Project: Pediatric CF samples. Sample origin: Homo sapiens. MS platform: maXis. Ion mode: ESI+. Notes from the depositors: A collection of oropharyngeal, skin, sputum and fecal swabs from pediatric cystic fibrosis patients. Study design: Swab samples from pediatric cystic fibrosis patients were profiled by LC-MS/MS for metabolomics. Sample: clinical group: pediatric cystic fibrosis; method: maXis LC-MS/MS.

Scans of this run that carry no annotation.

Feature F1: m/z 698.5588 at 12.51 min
133.0854:8 213.9780:9 226.9507:9 256.2311:13 283.2625:12 307.2592:16 309.2773:14 383.2207:9 385.2267:9 413.2620:18 413.3033:20 529.4234:12 560.4988:9 662.6041:9 695.4672:12 695.5383:43 696.5271:18 698.5659:100

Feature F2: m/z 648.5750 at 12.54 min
255.2297:67 256.2339:11 283.2616:3 337.1026:100 338.1097:8

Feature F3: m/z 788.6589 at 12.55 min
106.0717:9 121.0999:18 124.0884:10 137.1027:10 183.1023:11 184.0732:11 198.1072:9 233.1942:9 263.2548:12 307.2617:100 308.2668:9 445.2288:20 489.3796:9 513.4127:9 533.4274:12 764.1836:10 785.5966:20 786.5771:9

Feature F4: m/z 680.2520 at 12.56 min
337.1019:40 338.1026:7 365.1346:100 366.1371:21 395.2501:5 495.2622:17 496.2674:7 551.3227:16 552.3258:7 607.3892:16 608.3881:8 663.4496:8 664.4538:4

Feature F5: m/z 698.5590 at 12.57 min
83.0509:9 217.1910:9 226.9501:10 283.2635:13 307.2592:32 309.2743:11 363.2351:8 383.2201:21 389.2173:11 403.2438:8 411.2455:9 413.2972:16 627.4278:8 695.4568:8 695.5428:28 695.5772:24 696.5781:21 698.5669:100

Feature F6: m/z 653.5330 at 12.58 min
256.2325:4 337.1043:100 338.1064:22 339.1098:4 343.2215:7 369.2375:4 371.2542:5 651.5380:6 653.5321:82

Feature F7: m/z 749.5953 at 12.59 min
141.0907:12 160.1241:11 195.1205:10 235.1714:10 245.2176:10 256.2314:16 307.2663:14 308.2634:23 313.3154:10 327.1990:12 337.0934:14 361.2690:10 463.3819:11 745.4981:11 746.5630:19 747.5655:26 747.6154:13 749.5860:100

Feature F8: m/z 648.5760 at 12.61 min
255.2309:100 256.2342:18 283.2605:8 297.2761:3 307.1866:4 337.1039:76 338.1087:4

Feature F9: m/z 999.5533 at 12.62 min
337.1035:100 338.1069:21 685.4329:11 686.4430:6

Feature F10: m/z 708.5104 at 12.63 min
141.0917:7 267.1568:7 365.1349:75 365.2812:7 366.1369:19 439.2057:8 495.2648:66 496.2665:15 551.3263:100 552.3324:28 607.3936:81 608.3920:34 609.3947:10 663.4507:77 664.4569:35 665.4832:8 705.5667:17 706.5556:8

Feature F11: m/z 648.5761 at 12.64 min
255.2297:100 256.2325:16 283.2616:14 284.2660:3 309.2794:4 319.1845:5 337.1035:95 338.1088:8

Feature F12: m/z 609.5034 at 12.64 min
91.0590:3 119.0895:3 127.1105:2 227.1464:3 254.0494:2 255.2261:4 267.1553:2 283.2623:9 299.1120:3 309.2658:2 325.2192:5 327.1909:4 327.2312:8 329.2168:3 338.1129:3 607.4165:2 607.5209:7 609.5026:100

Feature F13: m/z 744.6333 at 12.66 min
117.0895:12 133.0839:13 158.9622:10 186.1203:9 219.2059:9 226.9479:14 269.2223:9 307.2632:100 308.2655:24 351.2331:10 365.1391:10 395.3610:13 403.2438:24 447.3079:13 525.8555:10 675.5109:11 741.5764:39 742.5997:22

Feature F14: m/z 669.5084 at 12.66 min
186.1295:11 233.1707:19 261.2241:9 309.2749:18 359.2206:20 365.1363:11 373.2340:9 385.2347:18 387.2491:33 447.2982:9 467.3107:9 563.3754:21 621.4197:9 665.5729:10 666.5793:21 667.4489:100 667.5491:24 667.7880:97

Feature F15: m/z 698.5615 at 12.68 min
135.1150:12 307.2611:34 308.2568:9 343.2245:9 361.2409:9 385.2333:10 386.2316:8 387.2450:16 389.2297:9 403.2493:12 411.2126:7 411.2596:12 414.2768:9 627.4357:9 695.5120:18 695.5522:24 696.5624:16 698.5607:100

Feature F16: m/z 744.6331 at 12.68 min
99.0817:9 118.0961:8 175.1421:14 233.1209:8 285.1822:10 307.1829:8 307.2626:100 308.2656:21 309.7166:9 310.2904:8 317.2292:11 317.3133:8 335.2238:9 429.2751:8 679.4782:8 741.5772:36 742.5797:26 744.6367:20

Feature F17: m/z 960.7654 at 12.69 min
115.0739:6 153.0904:6 179.1510:8 195.1127:6 219.1178:6 245.2248:5 298.1642:8 309.2778:100 310.2801:23 353.2934:6 415.3235:6 456.9765:6 482.3886:6 631.4591:6 838.6353:7 957.6963:8 958.7048:6 960.7745:25

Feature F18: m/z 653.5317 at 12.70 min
283.2639:7 317.1737:3 337.1042:100 338.1087:21 371.2496:3 651.4976:4 651.5467:10 653.5314:71

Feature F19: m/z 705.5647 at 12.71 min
117.1010:4 241.1710:4 249.1471:4 255.2342:5 311.2852:4 337.1019:4 365.1341:100 366.1412:14 391.2330:7 495.2629:9 551.3254:21 607.3824:19 608.4050:4 663.4473:14 664.4569:4 685.4305:4 703.5406:8 705.5574:43

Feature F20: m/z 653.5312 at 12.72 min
195.1055:3 256.2365:5 283.2642:3 337.1032:100 338.1044:22 343.2286:4 371.2526:3 651.5546:6 653.5287:51

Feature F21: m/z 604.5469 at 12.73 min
124.0827:3 153.0786:3 159.1162:3 161.0924:4 187.1509:6 201.1708:3 205.1201:4 219.0587:4 255.2315:100 256.2301:14 283.2659:19 284.2634:6 297.2714:5 365.1411:5 516.3456:3

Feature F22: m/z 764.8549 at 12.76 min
117.0900:78 175.1344:68 215.1377:45 233.1742:64 267.1762:45 380.2449:44 389.2424:67 409.2671:49 438.2845:57 467.3115:50 496.3297:48 505.3358:88 563.3732:68 621.4137:95 679.4610:53 761.6068:57 762.5967:68 764.8655:100

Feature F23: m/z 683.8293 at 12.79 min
115.0764:41 117.0921:100 157.1227:35 175.1336:48 233.1709:52 337.1035:53 365.1325:56 366.1352:55 389.2488:60 447.2899:46 505.3366:58 563.3729:45 607.3879:68 608.3985:46 663.4536:47 664.4477:69 679.4601:77 681.5505:58

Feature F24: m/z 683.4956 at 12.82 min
117.0905:95 175.1329:54 186.1242:48 233.1747:42 337.1066:43 338.1063:59 365.1349:70 366.1393:100 389.2533:32 447.2903:37 505.3375:35 563.3764:54 607.3903:50 621.4232:29 663.4500:94 664.4547:52 679.4602:65 681.5473:44

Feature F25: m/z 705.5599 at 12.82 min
121.0963:4 157.0867:4 255.2328:5 283.2581:8 308.2678:4 365.1334:100 366.1403:11 397.2154:5 410.2548:4 495.2618:10 496.3100:4 551.3268:11 607.4088:8 687.7964:4 702.5359:6 703.5172:4 703.5959:6 705.5581:52

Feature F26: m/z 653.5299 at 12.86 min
183.1015:4 195.0974:3 255.2269:3 256.2292:6 295.1900:6 307.2609:7 317.1793:6 337.1035:100 338.1065:22 343.2230:3 371.2542:3 651.5515:7 653.5289:70

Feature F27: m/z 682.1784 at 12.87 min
117.0890:13 175.1323:19 233.1737:13 337.1034:48 338.1071:14 365.1349:100 366.1375:38 367.1425:7 389.2487:7 447.2964:10 505.3323:7 607.3922:10 621.4108:6 663.4507:14 664.4559:13 679.4649:12 679.5269:13 680.5424:7

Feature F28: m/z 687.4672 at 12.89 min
117.0927:18 157.1237:27 233.1736:23 302.2046:19 380.2502:23 390.2524:21 438.2874:27 447.2941:41 496.3287:36 505.3329:35 525.3517:29 563.3760:25 621.4141:36 679.4587:30 680.4592:16 685.4312:100 685.5348:22 687.4727:52

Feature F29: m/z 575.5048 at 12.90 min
147.1183:37 161.1338:39 171.1371:24 205.1223:26 213.0117:38 226.9548:23 244.8476:39 261.1123:54 287.2914:30 289.1686:23 299.2895:31 310.2820:32 337.1029:55 355.2858:27 365.1361:88 366.1367:100 393.2036:30 573.5107:25

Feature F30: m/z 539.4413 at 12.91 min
106.0746:6 135.1147:4 158.9609:4 204.9194:3 227.1397:100 228.1431:11 249.0758:3 256.2664:4 282.2784:3 539.4395:41

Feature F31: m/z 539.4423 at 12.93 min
227.1395:100 228.1444:3 282.2749:3 335.2921:4 539.4433:44

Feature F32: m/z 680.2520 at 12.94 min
99.0780:5 117.0922:13 157.1218:6 175.1319:6 233.1752:8 337.1017:52 338.1096:11 365.1334:100 366.1372:28 389.2558:6 397.2702:6 447.2901:11 495.2596:7 505.3370:9 551.3276:6 563.3759:12 607.3875:7 621.4230:9

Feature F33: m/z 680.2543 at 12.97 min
117.0918:7 157.1232:4 175.1327:19 233.1742:11 331.2094:4 337.1044:50 338.1130:7 365.1343:100 366.1378:25 367.2221:7 395.2517:8 398.2703:4 447.2909:7 505.3357:6 506.3375:5 563.3775:7 621.4178:7 677.4999:4

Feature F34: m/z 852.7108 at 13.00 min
149.1349:9 215.1236:9 283.2621:100 284.2649:38 337.1011:46 338.1080:17 355.0291:7 539.4470:26 565.4207:18 566.4297:11 653.4751:8 680.4520:8 782.6024:14 848.6733:7 849.6638:26 850.6201:14 850.7110:24 852.7164:49

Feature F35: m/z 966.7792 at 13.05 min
133.0869:12 175.1350:16 177.1163:14 216.9188:13 226.9500:19 238.1326:12 291.2833:13 309.2782:100 310.2827:25 311.2951:10 519.3162:10 903.7082:13 963.7247:20 963.7819:12 964.6998:17 964.7485:17 965.0339:13 966.7766:58

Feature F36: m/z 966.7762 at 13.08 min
127.1110:7 133.0920:12 181.1235:7 189.1502:7 199.1538:10 203.1390:7 268.1649:8 293.2103:9 309.2790:100 310.2823:22 394.1923:7 441.3613:7 897.5183:8 963.6965:13 964.1683:7 964.7093:13 964.7634:11 966.7784:49

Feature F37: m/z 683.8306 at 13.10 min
115.0745:34 117.0908:94 157.1217:48 175.1312:100 186.1237:59 215.1430:50 233.1731:91 244.1651:39 273.1837:31 291.2131:42 365.1325:74 366.1405:65 389.2533:54 447.2912:84 505.3347:79 563.3734:63 621.4166:63 679.4611:54

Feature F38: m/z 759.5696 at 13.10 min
99.0797:40 117.0902:66 157.1204:53 175.1334:93 233.1734:100 251.1838:33 273.1838:45 291.2155:80 349.2574:29 367.2657:30 389.2601:39 447.2910:38 505.3301:39 563.3789:37 621.4099:50 679.4559:53 737.4965:66 757.5603:30

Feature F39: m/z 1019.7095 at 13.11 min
87.0465:16 117.0891:24 157.1200:18 175.1287:16 215.1410:24 244.1675:22 291.2119:17 679.4626:19 680.4431:15 735.4779:14 795.5398:14 853.5842:15 1015.7629:14 1016.2343:52 1016.7422:100 1017.2344:38 1017.7413:44 1019.7173:48

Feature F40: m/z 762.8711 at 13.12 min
117.0909:89 157.1230:66 175.1324:71 186.1217:46 233.1740:100 273.1856:32 291.2142:28 302.2042:32 389.2546:53 447.2971:48 467.3047:27 505.3330:43 525.3492:30 563.3668:35 621.4181:39 679.4573:37 737.4993:33 760.5721:29

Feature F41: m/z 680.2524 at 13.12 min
175.1329:3 337.1030:40 338.1062:8 365.1346:100 366.1379:19 367.1408:3 505.3353:4 563.3692:3 621.4335:3

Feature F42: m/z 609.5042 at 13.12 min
121.1294:3 148.1199:2 156.1011:4 164.9207:5 257.2372:4 267.1182:3 283.2607:4 294.0912:3 295.1980:6 307.2627:4 337.1115:4 395.3641:3 467.9803:3 485.0018:3 561.3650:3 607.4671:6 607.5179:14 609.5063:100

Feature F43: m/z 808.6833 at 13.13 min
207.9932:7 216.9165:8 226.9457:7 253.1516:6 283.2610:100 284.2656:15 309.2831:10 320.0094:6 337.1060:8 351.2165:6 371.2211:7 372.7827:6 391.3675:7 507.3393:13 625.5139:13 805.6454:7 806.5508:7 808.6724:20

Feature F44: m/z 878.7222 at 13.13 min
111.0945:11 161.1354:14 185.1301:14 211.1709:10 233.1459:14 233.1760:13 309.2772:100 310.2723:16 311.2941:21 331.2111:14 337.1031:33 353.3026:13 509.3792:11 540.4140:12 875.6345:13 875.7371:12 876.7261:11 878.7301:51

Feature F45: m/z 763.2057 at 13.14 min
117.0915:43 157.1210:31 175.1334:100 184.0732:54 233.1743:97 389.2516:28 409.2667:31 438.2835:32 447.2913:49 467.3102:37 467.8056:36 496.3280:34 505.3325:53 563.3796:34 621.4135:50 679.4656:35 760.5799:37 761.5991:30

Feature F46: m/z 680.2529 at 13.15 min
157.1241:3 175.1309:4 337.1039:52 338.1064:10 365.1355:100 366.1389:27 367.1442:4 447.2951:3 505.3349:3 563.3740:4

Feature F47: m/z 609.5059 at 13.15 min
84.0874:5 90.9811:7 107.9645:6 135.1142:5 167.1441:4 216.9235:5 226.9446:5 252.8754:6 294.1259:5 299.3055:7 307.2600:17 337.1021:10 339.2306:5 365.1263:6 573.4132:5 607.4818:6 607.5262:8 609.5012:100

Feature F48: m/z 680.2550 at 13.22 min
117.0936:4 216.9184:4 233.1749:3 243.0977:3 337.1037:52 338.1067:13 339.1146:3 365.1346:100 366.1376:23 367.1435:4

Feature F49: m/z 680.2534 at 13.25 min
337.1029:52 338.1054:9 365.1353:100 366.1386:21

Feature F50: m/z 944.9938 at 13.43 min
229.1211:17 320.1865:12 337.1075:9 358.7025:10 450.7591:10 466.7836:9 466.8234:10 471.1997:18 473.1769:16 484.9308:13 515.8363:10 545.0111:9 621.3295:13 715.6788:10 747.2620:12 802.6167:12 874.6044:12 944.9965:100

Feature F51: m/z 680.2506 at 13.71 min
243.0993:4 267.0497:3 281.1437:3 325.2101:5 337.1005:36 338.1102:17 365.0968:6 365.1347:100 365.1898:4 366.1378:26 366.2581:4 367.1430:6 374.8784:4 381.0281:5 398.7692:4 405.0231:4 506.7191:4 561.7054:4

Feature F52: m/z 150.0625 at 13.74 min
77.0392:10 105.0328:100 134.0989:15 135.1066:18 150.0607:6

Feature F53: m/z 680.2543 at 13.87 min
225.1122:5 337.1064:56 337.1598:4 338.1115:7 339.1074:4 365.1327:100 366.1386:40 367.1366:5 368.8494:4 404.9637:6 486.8992:4 488.1762:4 499.8042:4 508.7417:4 595.7419:4 597.0322:4 618.6796:4 642.9926:3

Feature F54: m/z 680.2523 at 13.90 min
257.8940:3 337.1038:56 338.1078:10 365.1340:100 366.1374:16 367.1397:6 436.7449:3 486.8560:3 511.9382:3 576.7472:3
